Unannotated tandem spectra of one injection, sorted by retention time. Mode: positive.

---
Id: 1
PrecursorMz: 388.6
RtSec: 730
Mz: [60.5, 136.5, 148.8, 160.8, 161.8, 226.6, 286.7, 297.7, 304.7, 320.7, 332.7, 340.6, 344.7, 348.7, 386.6, 388.6, 388.7, 388.8]
ab: [16, 20, 15, 16, 32, 22, 19, 17, 16, 16, 17, 26, 18, 17, 30, 100, 19, 20]

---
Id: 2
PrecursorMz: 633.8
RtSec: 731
Mz: [98.5, 122.9, 150.9, 158.7, 178.8, 226.6, 227.6, 232.7, 294.5, 318.6, 332.7, 346.5, 362.3, 488.5, 584.5, 630.4, 632.2, 632.3]
ab: [4, 4, 5, 17, 4, 100, 5, 5, 7, 5, 4, 5, 16, 5, 5, 6, 6, 5]

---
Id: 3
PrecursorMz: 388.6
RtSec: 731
Mz: [74.3, 77.0, 148.7, 188.7, 188.8, 209.5, 261.9, 277.7, 282.7, 318.7, 340.7, 370.5, 375.0, 386.0, 386.6, 386.7, 388.6, 388.6]
ab: [21, 28, 19, 24, 25, 25, 28, 23, 28, 33, 21, 25, 25, 23, 26, 25, 41, 100]

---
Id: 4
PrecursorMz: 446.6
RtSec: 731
Mz: [137.8, 158.7, 175.8, 234.7, 258.6, 266.7, 285.7, 290.7, 311.2, 340.6, 374.6, 376.6, 377.0, 386.7, 444.5, 444.6, 444.6, 446.6]
ab: [20, 28, 31, 18, 16, 15, 17, 15, 15, 15, 18, 15, 18, 17, 17, 23, 51, 100]

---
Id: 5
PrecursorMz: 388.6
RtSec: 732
Mz: [148.8, 178.7, 202.8, 212.7, 236.3, 261.7, 274.7, 276.7, 284.7, 295.8, 318.6, 320.6, 322.6, 333.6, 356.2, 386.5, 388.6]
ab: [31, 51, 24, 7, 4, 24, 27, 35, 18, 54, 27, 18, 21, 26, 24, 27, 100]

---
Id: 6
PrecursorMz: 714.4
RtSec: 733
Mz: [158.7, 176.8, 208.3, 226.6, 264.8, 291.6, 338.7, 362.3, 366.6, 391.6, 646.4, 710.4, 710.5, 711.4, 711.5, 712.2, 712.4, 714.4]
ab: [39, 40, 39, 100, 42, 43, 77, 47, 38, 42, 51, 46, 44, 46, 59, 38, 53, 40]

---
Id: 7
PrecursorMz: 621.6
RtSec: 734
Mz: [158.7, 176.8, 186.1, 216.5, 226.6, 278.6, 310.8, 311.8, 316.8, 337.8, 519.4, 617.4, 617.5, 618.3, 618.5, 619.4, 621.3, 621.5]
ab: [16, 13, 12, 30, 22, 12, 49, 13, 12, 33, 13, 19, 12, 14, 19, 21, 13, 100]

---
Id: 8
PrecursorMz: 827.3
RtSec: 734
Mz: [97.3, 140.0, 159.7, 163.7, 183.8, 188.8, 226.6, 229.3, 294.6, 296.6, 352.3, 390.6, 391.6, 420.2, 422.2, 430.2, 822.4, 827.2]
ab: [21, 24, 22, 24, 28, 22, 28, 23, 21, 35, 33, 28, 27, 50, 22, 27, 23, 100]

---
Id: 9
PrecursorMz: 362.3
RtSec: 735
Mz: [99.6, 119.2, 158.7, 158.7, 159.7, 173.6, 224.7, 226.4, 226.6, 289.7, 343.6, 360.6, 360.6, 360.7, 362.6, 362.6, 362.6, 362.7]
ab: [20, 27, 100, 23, 17, 17, 19, 22, 44, 20, 22, 19, 35, 24, 19, 18, 29, 19]

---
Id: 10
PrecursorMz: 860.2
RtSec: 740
Mz: [210.8, 226.6, 294.8, 430.2, 434.5, 445.5, 458.5, 472.6, 510.0, 586.0, 740.3, 787.3, 856.2, 857.2, 858.2, 858.3, 860.2, 860.3]
ab: [44, 100, 58, 44, 45, 53, 45, 46, 52, 44, 45, 44, 46, 59, 99, 58, 96, 97]

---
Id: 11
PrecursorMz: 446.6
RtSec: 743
Mz: [68.8, 103.4, 149.9, 155.8, 178.8, 247.7, 248.8, 258.6, 382.7, 398.6, 415.8, 442.6, 444.6, 444.6, 445.0, 446.5, 446.6, 446.6]
ab: [46, 52, 49, 40, 45, 46, 51, 50, 42, 45, 44, 42, 69, 67, 53, 48, 100, 53]

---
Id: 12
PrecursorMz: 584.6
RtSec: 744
Mz: [121.9, 158.7, 174.7, 194.7, 216.6, 226.6, 240.0, 282.4, 310.8, 311.8, 553.5, 558.8, 582.4, 582.6, 583.0, 584.5, 584.5, 584.6]
ab: [17, 21, 24, 17, 19, 42, 22, 18, 30, 24, 20, 19, 18, 23, 34, 20, 25, 100]

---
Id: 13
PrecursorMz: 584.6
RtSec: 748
Mz: [136.9, 158.7, 180.8, 206.7, 226.5, 242.5, 282.7, 310.7, 311.7, 336.6, 432.4, 517.5, 580.3, 582.3, 582.5, 584.4, 584.4, 584.5]
ab: [28, 29, 26, 26, 42, 26, 44, 43, 24, 23, 29, 24, 25, 25, 80, 24, 31, 100]

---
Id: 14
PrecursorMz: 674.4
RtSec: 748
Mz: [72.0, 118.3, 134.8, 192.7, 226.5, 255.5, 418.2, 501.6, 502.6, 519.6, 519.7, 520.5, 670.2, 670.4, 671.3, 672.2, 672.3, 674.3]
ab: [35, 35, 33, 36, 39, 37, 39, 48, 63, 100, 35, 85, 35, 51, 33, 39, 36, 40]

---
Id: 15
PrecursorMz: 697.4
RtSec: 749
Mz: [56.7, 81.0, 94.3, 158.7, 177.7, 226.5, 286.4, 362.3, 427.5, 502.0, 541.5, 580.2, 630.3, 639.3, 640.3, 681.2, 697.2, 697.4]
ab: [17, 18, 24, 18, 22, 100, 19, 20, 20, 18, 36, 18, 19, 65, 30, 17, 19, 25]

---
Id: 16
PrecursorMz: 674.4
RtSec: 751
Mz: [95.5, 155.8, 164.8, 208.8, 226.6, 263.8, 406.5, 501.7, 519.7, 520.7, 599.5, 630.5, 670.3, 671.3, 671.5, 671.5, 672.4, 672.5]
ab: [32, 29, 28, 38, 73, 47, 28, 37, 100, 97, 32, 28, 53, 28, 33, 31, 46, 42]

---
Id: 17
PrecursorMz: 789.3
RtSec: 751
Mz: [122.9, 158.7, 183.8, 226.6, 252.7, 362.3, 406.5, 414.7, 418.6, 609.9, 657.4, 718.3, 730.3, 732.3, 757.3, 785.4, 787.3, 789.3]
ab: [61, 54, 100, 93, 60, 72, 57, 57, 52, 79, 82, 77, 53, 54, 53, 70, 64, 53]

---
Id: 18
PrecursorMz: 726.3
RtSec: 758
Mz: [158.7, 226.6, 276.7, 338.7, 362.4, 376.7, 573.6, 590.4, 590.5, 591.5, 592.5, 684.3, 685.3, 686.3, 686.9, 724.5, 726.3, 726.5]
ab: [8, 22, 8, 11, 8, 8, 10, 9, 100, 28, 18, 47, 28, 8, 8, 11, 8, 16]

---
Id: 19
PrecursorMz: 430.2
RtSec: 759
Mz: [57.2, 89.1, 90.8, 91.9, 100.4, 114.2, 123.7, 158.7, 176.8, 188.8, 196.0, 226.6, 260.7, 260.7, 337.7, 388.5, 390.7, 428.6]
ab: [14, 12, 11, 12, 10, 13, 12, 100, 11, 10, 17, 51, 14, 15, 10, 13, 12, 13]

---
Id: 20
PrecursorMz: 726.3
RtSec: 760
Mz: [79.6, 154.2, 158.7, 158.7, 160.8, 226.6, 338.7, 556.4, 590.5, 591.5, 592.5, 684.3, 685.3, 724.4, 724.5, 726.3, 726.4, 726.5]
ab: [12, 9, 20, 9, 9, 13, 12, 10, 100, 47, 12, 36, 20, 9, 10, 10, 11, 11]

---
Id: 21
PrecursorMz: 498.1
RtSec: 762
Mz: [78.2, 123.0, 132.8, 158.7, 190.8, 206.4, 226.6, 227.6, 228.6, 317.0, 398.6, 402.4, 407.6, 441.6, 494.5, 495.5, 495.5, 496.0]
ab: [14, 19, 13, 100, 16, 14, 77, 17, 14, 13, 13, 15, 14, 13, 15, 17, 23, 17]

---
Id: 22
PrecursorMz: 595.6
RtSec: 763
Mz: [90.4, 110.9, 121.9, 154.9, 211.9, 310.8, 311.8, 312.8, 324.0, 339.8, 376.6, 441.5, 453.4, 591.4, 591.5, 592.5, 593.4, 595.6]
ab: [17, 13, 13, 14, 15, 34, 20, 15, 13, 22, 14, 15, 14, 22, 100, 40, 23, 73]

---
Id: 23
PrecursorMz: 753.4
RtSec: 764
Mz: [122.9, 130.9, 148.5, 183.8, 186.4, 208.7, 226.6, 234.7, 252.7, 270.6, 326.3, 362.3, 570.6, 595.5, 685.3, 693.4, 750.3, 750.5]
ab: [14, 12, 16, 13, 14, 12, 19, 20, 100, 19, 15, 15, 12, 13, 16, 28, 18, 20]

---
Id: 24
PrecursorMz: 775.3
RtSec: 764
Mz: [182.8, 183.8, 226.6, 227.6, 298.5, 308.6, 424.2, 431.2, 436.5, 437.5, 719.3, 772.2, 772.3, 772.3, 772.4, 772.8, 773.3, 775.3]
ab: [17, 41, 100, 19, 19, 18, 21, 18, 20, 21, 22, 26, 19, 18, 27, 21, 19, 73]

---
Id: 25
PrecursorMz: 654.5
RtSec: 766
Mz: [144.3, 164.9, 219.7, 226.6, 230.7, 328.7, 340.7, 380.6, 447.2, 452.9, 590.5, 650.6, 652.4, 652.5, 654.5, 654.5, 654.5, 654.6]
ab: [23, 21, 21, 57, 21, 23, 24, 23, 27, 26, 40, 28, 22, 45, 25, 47, 38, 100]

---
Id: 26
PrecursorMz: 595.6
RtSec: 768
Mz: [132.9, 190.7, 226.6, 227.6, 239.9, 256.6, 267.2, 289.7, 292.6, 310.8, 311.8, 312.1, 312.8, 416.5, 558.6, 562.9, 591.5, 595.6]
ab: [19, 25, 29, 14, 25, 16, 15, 15, 15, 58, 73, 15, 34, 15, 15, 18, 15, 100]

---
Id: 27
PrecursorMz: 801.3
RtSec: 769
Mz: [188.8, 202.9, 226.6, 354.7, 366.7, 394.3, 412.6, 430.2, 567.0, 623.8, 633.8, 742.3, 743.3, 756.2, 798.4, 798.4, 799.8, 801.3]
ab: [29, 26, 100, 26, 31, 27, 26, 40, 39, 39, 32, 26, 39, 28, 34, 31, 27, 54]

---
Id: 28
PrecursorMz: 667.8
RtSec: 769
Mz: [48.3, 116.5, 125.6, 157.1, 158.7, 216.7, 226.6, 260.5, 295.6, 328.5, 358.6, 362.3, 430.2, 438.1, 510.8, 622.5, 666.0, 667.6]
ab: [27, 27, 28, 30, 27, 26, 100, 29, 26, 34, 26, 73, 37, 35, 27, 36, 36, 41]

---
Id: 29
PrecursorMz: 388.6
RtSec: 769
Mz: [48.1, 123.8, 148.9, 178.7, 201.5, 212.8, 234.6, 254.7, 272.7, 274.7, 274.7, 276.7, 295.9, 316.7, 358.7, 359.6, 372.6, 388.6]
ab: [28, 19, 15, 23, 19, 17, 13, 14, 18, 20, 22, 19, 17, 19, 16, 13, 21, 100]

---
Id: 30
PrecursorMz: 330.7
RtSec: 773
Mz: [73.5, 211.7, 262.7, 288.7, 330.7]
ab: [4, 38, 26, 21, 100]

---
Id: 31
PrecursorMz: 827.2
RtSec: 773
Mz: [72.2, 180.8, 207.7, 226.6, 304.7, 310.6, 420.2, 420.4, 444.6, 455.6, 486.5, 488.1, 690.2, 758.4, 759.3, 824.4, 825.4, 827.4]
ab: [21, 17, 27, 100, 19, 18, 44, 19, 19, 19, 19, 23, 19, 19, 32, 27, 28, 27]

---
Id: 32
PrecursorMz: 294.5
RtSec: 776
Mz: [56.4, 80.7, 85.3, 90.8, 96.4, 101.9, 107.3, 141.9, 152.8, 158.7, 158.8, 178.8, 204.8, 226.7, 234.7, 236.7, 292.7, 292.7]
ab: [36, 22, 29, 46, 20, 28, 18, 26, 19, 100, 24, 17, 27, 26, 26, 19, 26, 29]

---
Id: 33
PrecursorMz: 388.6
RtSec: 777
Mz: [120.9, 130.9, 148.8, 178.7, 220.7, 261.2, 269.1, 272.6, 276.7, 284.7, 330.7, 340.7, 372.6, 379.8, 386.6, 386.6, 388.5, 388.6]
ab: [22, 19, 23, 18, 18, 16, 17, 19, 22, 18, 15, 28, 17, 22, 19, 36, 19, 100]

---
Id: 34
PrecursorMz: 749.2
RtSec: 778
Mz: [107.0, 163.7, 226.6, 244.5, 324.5, 418.7, 474.3, 604.6, 659.8, 708.2, 709.2, 709.7, 710.2, 711.2, 712.2, 730.3, 745.4, 749.2]
ab: [10, 23, 29, 11, 11, 9, 11, 9, 11, 100, 58, 9, 46, 34, 12, 9, 18, 12]

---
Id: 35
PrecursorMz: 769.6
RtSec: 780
Mz: [60.4, 125.0, 145.0, 158.7, 183.8, 226.6, 294.5, 342.7, 362.3, 380.7, 408.5, 429.7, 430.2, 540.6, 633.9, 724.4, 766.4, 769.5]
ab: [10, 9, 8, 13, 48, 100, 24, 10, 67, 9, 9, 10, 44, 10, 11, 8, 8, 12]

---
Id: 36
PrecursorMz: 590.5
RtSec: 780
Mz: [121.9, 130.0, 142.7, 150.9, 230.6, 231.1, 342.6, 364.6, 390.6, 419.6, 458.7, 553.5, 586.5, 587.3, 588.5, 588.6, 590.4, 590.5]
ab: [27, 25, 29, 26, 42, 31, 25, 32, 26, 27, 28, 25, 35, 26, 39, 41, 30, 100]

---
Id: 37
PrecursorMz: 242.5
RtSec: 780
Mz: [97.9, 107.8, 160.8, 172.7, 173.7, 178.7]
ab: [32, 44, 33, 100, 28, 39]

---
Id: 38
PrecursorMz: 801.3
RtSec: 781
Mz: [120.9, 153.3, 153.7, 158.7, 216.5, 226.6, 227.6, 362.4, 366.7, 400.5, 430.2, 509.5, 530.4, 572.0, 633.8, 797.4, 799.4, 801.3]
ab: [23, 27, 26, 50, 25, 95, 51, 39, 24, 29, 42, 23, 23, 24, 24, 35, 25, 100]

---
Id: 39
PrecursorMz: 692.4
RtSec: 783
Mz: [115.9, 183.8, 216.6, 226.6, 248.7, 263.1, 284.4, 354.3, 434.2, 471.6, 492.3, 502.1, 538.7, 541.6, 590.5, 639.4, 690.3, 692.4]
ab: [24, 61, 42, 90, 26, 23, 30, 25, 22, 22, 23, 32, 33, 36, 26, 83, 34, 100]

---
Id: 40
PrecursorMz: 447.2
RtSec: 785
Mz: [106.8, 115.8, 178.7, 188.7, 206.8, 247.6, 328.7, 332.7, 346.7, 352.6, 376.6, 388.6, 390.6, 400.6, 406.5, 444.6, 445.6, 445.6]
ab: [60, 65, 100, 51, 63, 51, 60, 46, 50, 61, 50, 49, 54, 45, 52, 45, 54, 80]

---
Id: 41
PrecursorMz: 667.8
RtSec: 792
Mz: [158.7, 226.6, 242.6, 249.0, 258.5, 268.2, 311.4, 324.5, 362.4, 363.4, 394.2, 420.5, 429.6, 430.2, 431.2, 498.1, 639.9, 667.5]
ab: [40, 100, 20, 18, 19, 18, 18, 19, 23, 18, 21, 18, 19, 75, 18, 37, 18, 43]

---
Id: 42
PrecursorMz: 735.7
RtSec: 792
Mz: [98.8, 159.7, 164.3, 183.8, 226.6, 360.7, 362.4, 378.3, 430.2, 561.0, 566.0, 575.6, 633.9, 678.2, 730.4, 731.5, 732.4, 732.5]
ab: [19, 15, 15, 100, 72, 38, 17, 18, 27, 15, 29, 21, 19, 15, 16, 29, 23, 16]

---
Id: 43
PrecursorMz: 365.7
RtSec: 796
Mz: [53.3, 100.0, 180.7, 187.9, 232.6, 235.5, 251.5, 252.6, 263.0, 266.7, 268.5, 281.4, 283.7, 284.7, 289.4, 318.4, 336.3, 362.6]
ab: [48, 52, 52, 49, 50, 53, 44, 44, 53, 70, 46, 44, 49, 61, 100, 45, 44, 47]

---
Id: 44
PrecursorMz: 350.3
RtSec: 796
Mz: [95.9, 140.7, 158.3, 167.7, 214.6, 218.1, 220.5, 232.6, 232.6, 241.6, 250.5, 261.5, 262.5, 265.9, 268.4, 279.4, 281.8, 281.9]
ab: [59, 58, 68, 60, 97, 57, 53, 92, 100, 53, 53, 58, 54, 55, 57, 56, 54, 56]

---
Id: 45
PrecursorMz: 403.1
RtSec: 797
Mz: [84.0, 168.0, 183.8, 214.6, 232.5, 250.5, 275.4, 320.7, 342.6, 343.6, 344.3, 360.6, 361.6, 372.6, 375.7, 384.7, 394.5, 403.1]
ab: [19, 19, 32, 57, 92, 20, 20, 19, 100, 25, 32, 36, 33, 48, 40, 50, 19, 45]

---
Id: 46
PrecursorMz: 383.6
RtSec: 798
Mz: [106.0, 136.7, 167.8, 214.6, 236.2, 250.5, 250.8, 263.2, 265.9, 329.3, 332.3, 333.6, 351.6, 351.9, 352.7, 354.4, 375.7, 383.7]
ab: [33, 32, 33, 100, 34, 51, 33, 29, 29, 33, 30, 30, 31, 31, 29, 37, 29, 31]

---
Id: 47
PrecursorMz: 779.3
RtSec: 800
Mz: [125.7, 158.0, 158.7, 183.6, 183.8, 184.8, 241.6, 257.8, 258.8, 496.5, 625.6, 679.6, 713.4, 718.3, 734.3, 734.3, 776.3, 779.3]
ab: [12, 10, 13, 11, 100, 22, 12, 12, 10, 10, 12, 12, 10, 12, 14, 11, 11, 16]

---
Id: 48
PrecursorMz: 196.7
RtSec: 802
Mz: [106.8, 109.8, 110.8, 115.8, 116.8, 118.8, 120.9, 124.8, 138.7, 140.7, 144.7, 149.9, 156.7, 157.7, 162.7, 174.7, 176.7, 194.6]
ab: [57, 45, 41, 45, 41, 42, 40, 47, 82, 37, 39, 45, 100, 45, 45, 46, 39, 39]

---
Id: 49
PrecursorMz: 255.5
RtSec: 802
Mz: [64.8, 110.7, 110.8, 134.7, 140.7, 145.7, 158.7, 168.7, 169.6, 176.6, 188.7, 194.6, 197.8, 214.7, 216.6, 234.6, 239.0, 244.5]
ab: [42, 42, 50, 40, 42, 48, 100, 44, 39, 55, 45, 54, 42, 44, 44, 54, 41, 43]

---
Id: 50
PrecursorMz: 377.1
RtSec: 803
Mz: [71.4, 128.9, 134.9, 172.8, 221.9, 251.5, 262.7, 266.5, 275.7, 305.4, 307.0, 308.4, 310.7, 327.3, 331.7, 332.3, 342.3, 353.3]
ab: [81, 73, 83, 71, 73, 73, 71, 79, 90, 89, 83, 75, 73, 100, 81, 92, 87, 76]

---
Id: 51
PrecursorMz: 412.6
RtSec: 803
Mz: [81.3, 143.8, 229.6, 248.7, 301.6, 340.6, 341.6, 351.7, 353.3, 359.9, 370.3, 371.6, 372.6, 375.6, 388.3, 389.3, 396.2, 401.6]
ab: [44, 50, 53, 50, 46, 100, 64, 60, 45, 41, 44, 43, 51, 51, 50, 41, 44, 54]

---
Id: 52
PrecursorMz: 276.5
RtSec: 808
Mz: [94.3, 164.7, 176.8, 198.6, 198.8, 200.6, 203.6, 210.6, 210.8, 213.6, 216.6, 220.5, 230.6, 234.6, 235.6, 252.6, 273.8, 274.8]
ab: [23, 20, 24, 23, 24, 23, 22, 22, 21, 46, 22, 21, 24, 100, 21, 50, 44, 21]

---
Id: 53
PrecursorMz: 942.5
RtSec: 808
Mz: [107.8, 123.3, 194.5, 222.8, 412.6, 577.7, 680.5, 717.6, 766.2, 772.9, 776.4, 779.6, 811.3, 824.5, 842.8, 849.7, 850.2, 942.5]
ab: [35, 41, 38, 43, 36, 42, 28, 46, 36, 38, 51, 28, 46, 29, 51, 34, 28, 100]

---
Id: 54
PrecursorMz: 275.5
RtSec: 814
Mz: [54.9, 59.2, 85.9, 134.7, 139.0, 150.8, 152.7, 168.7, 170.7, 173.9, 198.6, 204.6, 209.6, 216.6, 234.6, 235.6, 248.5, 253.5]
ab: [24, 23, 22, 22, 22, 19, 19, 41, 22, 23, 44, 24, 24, 41, 100, 30, 20, 25]

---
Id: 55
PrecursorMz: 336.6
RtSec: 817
Mz: [111.8, 161.2, 186.7, 205.9, 223.8, 232.0, 239.6, 275.5, 276.5, 278.5, 286.3, 289.4, 294.4, 295.4, 312.4, 314.4, 320.4, 336.7]
ab: [30, 29, 32, 38, 35, 38, 35, 44, 54, 30, 34, 37, 46, 34, 100, 60, 42, 36]

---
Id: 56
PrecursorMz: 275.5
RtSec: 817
Mz: [75.1, 97.9, 134.7, 140.8, 152.7, 153.7, 156.7, 180.6, 183.6, 184.7, 198.6, 199.6, 203.6, 216.6, 217.7, 234.6, 236.6, 271.0]
ab: [21, 26, 21, 25, 20, 25, 22, 20, 52, 20, 79, 24, 25, 100, 22, 41, 19, 22]

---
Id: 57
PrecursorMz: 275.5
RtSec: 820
Mz: [104.9, 134.7, 152.7, 160.7, 168.6, 174.7, 183.6, 198.6, 199.6, 209.6, 216.6, 218.6, 222.6, 234.6, 235.6, 253.0, 253.6, 263.5]
ab: [31, 33, 30, 24, 30, 27, 25, 65, 24, 26, 50, 26, 34, 100, 30, 23, 23, 24]

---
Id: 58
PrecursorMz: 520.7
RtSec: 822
Mz: [286.4, 337.9, 349.8, 360.8, 371.3, 394.9, 414.2, 440.1, 450.8, 452.2, 452.7, 461.8, 464.4, 479.7, 482.8, 498.7, 502.0, 506.7]
ab: [51, 55, 57, 49, 44, 54, 63, 53, 60, 62, 57, 46, 68, 100, 52, 48, 45, 46]

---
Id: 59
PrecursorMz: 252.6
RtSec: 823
Mz: [46.7, 74.1, 125.7, 136.9, 149.7, 150.7, 159.7, 194.8, 198.6, 198.8, 203.6, 211.1, 216.6, 218.6, 234.6, 235.6, 239.5, 248.5]
ab: [23, 32, 25, 23, 21, 26, 24, 21, 40, 24, 24, 26, 21, 25, 100, 23, 25, 25]

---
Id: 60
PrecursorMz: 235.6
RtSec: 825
Mz: [85.7, 106.9, 113.5, 130.8, 142.7, 143.2, 156.7, 160.7, 168.7, 172.6, 176.7, 182.7, 184.7, 185.6, 198.6, 204.8, 216.6, 223.1]
ab: [35, 23, 28, 35, 29, 39, 32, 27, 34, 38, 36, 33, 29, 38, 49, 31, 100, 47]

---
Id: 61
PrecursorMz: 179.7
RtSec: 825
Mz: [95.4, 99.9, 102.8, 105.8, 106.9, 112.8, 115.8, 117.8, 120.7, 129.8, 133.8, 134.7, 138.7, 145.7, 149.8, 156.7, 158.7, 174.7]
ab: [28, 27, 33, 21, 24, 29, 27, 24, 34, 25, 31, 100, 31, 38, 33, 22, 26, 29]

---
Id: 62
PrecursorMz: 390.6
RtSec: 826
Mz: [50.4, 148.8, 174.6, 249.0, 257.6, 282.4, 300.5, 304.4, 308.7, 328.4, 329.4, 330.4, 331.3, 336.2, 337.4, 346.3, 362.3, 364.3]
ab: [30, 100, 50, 48, 33, 30, 53, 30, 37, 35, 35, 33, 45, 30, 28, 31, 46, 33]

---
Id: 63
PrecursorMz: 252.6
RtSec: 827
Mz: [52.9, 121.9, 122.8, 134.7, 138.8, 161.7, 169.2, 171.2, 191.6, 200.6, 201.6, 203.6, 211.6, 214.7, 216.6, 232.6, 234.6, 252.6]
ab: [63, 58, 57, 60, 55, 60, 57, 52, 52, 74, 55, 59, 61, 58, 85, 57, 100, 82]

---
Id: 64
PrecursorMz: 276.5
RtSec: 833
Mz: [51.9, 121.4, 165.1, 165.6, 170.7, 177.6, 179.1, 183.6, 184.1, 197.6, 198.6, 200.6, 212.6, 213.6, 216.6, 218.6, 234.6, 253.5]
ab: [12, 15, 14, 12, 12, 14, 15, 12, 12, 12, 29, 13, 12, 13, 51, 12, 100, 12]

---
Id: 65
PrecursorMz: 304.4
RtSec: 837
Mz: [73.1, 104.9, 115.2, 134.7, 135.3, 192.6, 205.7, 210.5, 211.7, 212.6, 215.5, 227.5, 239.5, 245.5, 245.5, 261.5, 263.5, 264.5]
ab: [19, 24, 27, 22, 23, 25, 23, 25, 23, 30, 23, 26, 38, 33, 26, 29, 100, 25]

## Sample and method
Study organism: Bryozoans and Tunicates
MS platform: maXis
Study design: Benthic interaction samples (mostly bryozoans and tunicates) were collected from ARMS plates in Moorea.
Preparation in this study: Extracted with ethyl acetate and methanol; UPLC-MS/MS on a Bruker maXis qTOF.
Extract: ethyl acetate and methanol
Method: UPLC-MS/MS qTOF maXis
Setting: ARMS plates, Moorea, Pacific Ocean
Data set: Moorea Interactions 2014 UPLC-MS/MS qTOF Maxis
Repository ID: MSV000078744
